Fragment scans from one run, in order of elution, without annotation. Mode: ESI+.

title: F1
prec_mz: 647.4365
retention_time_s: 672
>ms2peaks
(647.437,100)
(226.955,22)
(158.963,10)
(216.928,8)
(90.979,7)
(243.949,6)
(645.417,5)
$$$$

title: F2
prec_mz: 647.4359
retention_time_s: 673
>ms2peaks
(647.435,100)
(226.954,13)
(216.926,6)
(158.965,6)
(645.496,5)
(107.968,5)
(87.044,4)
$$$$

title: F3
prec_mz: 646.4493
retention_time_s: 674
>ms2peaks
(226.955,100)
(158.965,73)
(200.128,66)
(632.100,64)
(88.049,62)
(90.978,48)
(216.926,41)
(87.044,40)
$$$$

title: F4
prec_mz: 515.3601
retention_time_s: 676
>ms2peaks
(515.360,100)
(90.979,12)
(158.965,11)
(226.956,10)
(469.324,8)
(513.347,7)
(107.968,5)
(184.892,4)
(513.414,4)
$$$$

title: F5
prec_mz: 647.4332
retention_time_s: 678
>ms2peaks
(647.434,100)
(226.954,12)
(87.046,9)
(158.967,6)
(632.434,5)
(632.093,3)
$$$$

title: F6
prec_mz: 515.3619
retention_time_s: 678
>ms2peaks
(515.360,100)
(158.966,14)
(107.969,11)
(226.954,11)
(469.312,8)
(90.977,8)
(175.037,6)
(184.894,5)
$$$$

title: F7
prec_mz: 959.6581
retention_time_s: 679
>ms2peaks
(959.654,100)
(87.045,23)
(226.956,16)
(309.284,11)
(203.130,8)
(216.926,8)
(957.166,7)
(957.669,5)
(158.965,5)
(294.945,4)
(88.048,4)
(200.121,4)
(341.201,4)
(310.291,4)
$$$$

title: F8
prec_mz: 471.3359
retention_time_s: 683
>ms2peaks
(471.334,100)
(135.006,7)
$$$$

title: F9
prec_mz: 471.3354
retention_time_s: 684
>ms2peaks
(471.335,100)
(158.967,4)
(135.002,4)
$$$$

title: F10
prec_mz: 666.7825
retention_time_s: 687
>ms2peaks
(666.779,100)
(226.954,45)
(158.966,22)
(87.045,18)
(90.978,9)
(646.433,6)
(652.108,4)
(651.432,4)
(417.251,4)
(457.282,4)
(591.373,3)
(663.483,3)
(649.412,3)
(651.777,3)
$$$$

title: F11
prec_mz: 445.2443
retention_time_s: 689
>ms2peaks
(445.245,100)
(399.241,22)
(90.978,17)
(158.964,15)
(443.336,14)
(443.306,11)
(107.969,6)
(341.195,6)
(176.067,6)
(400.242,5)
$$$$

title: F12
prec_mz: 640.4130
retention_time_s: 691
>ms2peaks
(640.416,100)
(87.045,16)
(226.958,12)
(617.410,9)
(298.979,7)
(200.957,6)
(158.970,6)
(90.976,5)
$$$$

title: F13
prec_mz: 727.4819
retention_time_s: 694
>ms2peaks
(685.440,100)
(727.480,74)
(725.158,31)
(686.442,30)
(724.826,26)
(226.954,24)
(87.045,22)
(158.967,20)
(725.495,14)
(687.444,11)
(216.924,10)
(704.976,8)
(725.826,8)
(688.445,5)
$$$$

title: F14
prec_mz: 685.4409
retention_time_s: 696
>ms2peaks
(685.442,100)
(158.968,8)
(683.454,6)
(226.955,6)
(218.923,5)
(90.979,4)
(609.397,4)
(87.043,4)
(666.779,4)
(667.118,3)
(667.460,3)
$$$$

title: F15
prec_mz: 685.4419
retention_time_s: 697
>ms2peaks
(685.443,100)
(226.955,14)
(683.450,14)
(158.967,6)
(87.046,6)
(177.116,4)
(216.924,4)
(205.106,3)
$$$$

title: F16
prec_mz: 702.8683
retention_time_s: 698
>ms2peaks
(226.953,100)
(158.967,17)
(699.462,12)
(362.931,9)
(699.956,7)
(294.941,7)
(90.977,6)
(701.149,5)
(700.800,4)
(663.453,4)
(159.967,3)
$$$$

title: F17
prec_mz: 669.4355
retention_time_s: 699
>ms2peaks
(669.435,100)
(226.954,63)
(667.452,52)
(667.110,50)
(666.776,45)
(158.965,40)
(667.790,30)
(666.207,11)
(90.976,10)
(665.960,8)
(87.043,8)
(294.937,7)
(667.029,7)
(161.021,5)
$$$$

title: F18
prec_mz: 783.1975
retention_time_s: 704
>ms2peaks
(783.196,100)
(87.045,17)
(226.955,15)
(203.131,12)
(780.518,6)
(261.171,5)
(475.293,5)
(417.251,5)
(626.424,4)
(423.265,4)
(766.507,4)
(359.211,4)
(707.461,4)
(175.136,4)
$$$$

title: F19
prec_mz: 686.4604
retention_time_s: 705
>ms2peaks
(686.459,100)
(87.045,8)
(683.946,5)
(226.955,4)
(394.247,3)
(117.092,3)
(200.124,3)
(203.132,3)
(417.254,3)
(671.116,3)
(683.436,3)
(457.281,2)
(158.966,2)
(243.945,2)
$$$$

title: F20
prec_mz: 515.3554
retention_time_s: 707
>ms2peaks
(515.356,100)
(226.951,13)
(158.968,12)
(90.978,11)
(175.036,8)
(469.320,8)
(107.969,5)
(243.944,5)
$$$$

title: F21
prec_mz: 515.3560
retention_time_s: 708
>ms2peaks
(515.362,100)
(158.965,17)
(90.979,13)
(226.956,9)
(107.968,4)
(175.039,3)
(473.278,3)
(176.066,3)
$$$$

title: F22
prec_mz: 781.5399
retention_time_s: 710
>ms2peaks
(87.045,100)
(226.953,54)
(779.509,45)
(203.130,41)
(778.490,29)
(117.091,22)
(258.170,21)
(200.118,21)
(233.173,20)
(568.379,19)
(779.451,18)
(457.283,17)
(778.181,16)
(759.843,16)
$$$$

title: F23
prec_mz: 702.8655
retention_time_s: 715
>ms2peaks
(226.953,100)
(158.965,32)
(699.459,13)
(362.928,11)
(87.044,8)
(294.941,7)
(227.957,6)
(90.978,6)
(699.961,4)
(690.474,4)
(669.436,3)
(430.914,3)
$$$$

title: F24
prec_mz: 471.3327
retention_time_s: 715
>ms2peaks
(471.332,100)
(135.004,4)
$$$$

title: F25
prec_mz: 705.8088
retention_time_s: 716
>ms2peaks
(705.804,100)
(226.953,92)
(158.966,28)
(87.044,16)
(362.928,11)
(690.470,6)
(430.920,6)
(227.955,5)
(417.244,5)
(90.979,4)
(690.136,4)
(294.940,4)
(686.792,4)
(298.970,3)
$$$$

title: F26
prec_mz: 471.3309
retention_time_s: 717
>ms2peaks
(471.330,100)
(135.005,5)
$$$$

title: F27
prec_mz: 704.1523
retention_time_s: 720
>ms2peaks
(226.952,100)
(87.045,29)
(158.966,27)
(362.930,12)
(203.129,12)
(669.439,7)
(690.135,7)
(430.909,7)
(261.170,6)
(200.125,6)
(690.799,6)
(294.939,5)
(145.084,5)
(417.248,5)
$$$$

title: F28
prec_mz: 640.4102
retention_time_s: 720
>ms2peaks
(640.413,100)
(87.045,11)
(226.951,10)
(617.403,8)
(617.909,7)
(216.923,7)
(200.952,6)
(158.964,5)
$$$$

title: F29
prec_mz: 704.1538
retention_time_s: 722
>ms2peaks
(226.953,100)
(158.965,28)
(87.044,25)
(203.129,14)
(362.926,12)
(690.471,10)
(175.134,6)
(475.291,6)
(90.975,5)
(341.190,5)
(430.914,5)
(690.133,5)
(394.248,5)
(294.938,4)
$$$$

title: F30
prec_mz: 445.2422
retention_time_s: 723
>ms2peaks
(445.245,100)
(399.244,22)
(443.338,17)
(90.978,16)
(158.964,12)
(107.968,10)
(443.293,9)
(243.943,6)
(184.890,6)
(341.201,5)
$$$$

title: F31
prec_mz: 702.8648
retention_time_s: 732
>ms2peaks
(226.952,100)
(158.965,23)
(362.927,17)
(430.916,6)
(90.978,6)
(294.940,5)
(227.956,4)
$$$$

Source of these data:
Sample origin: Mus musculus
Mass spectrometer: maXis
Preparation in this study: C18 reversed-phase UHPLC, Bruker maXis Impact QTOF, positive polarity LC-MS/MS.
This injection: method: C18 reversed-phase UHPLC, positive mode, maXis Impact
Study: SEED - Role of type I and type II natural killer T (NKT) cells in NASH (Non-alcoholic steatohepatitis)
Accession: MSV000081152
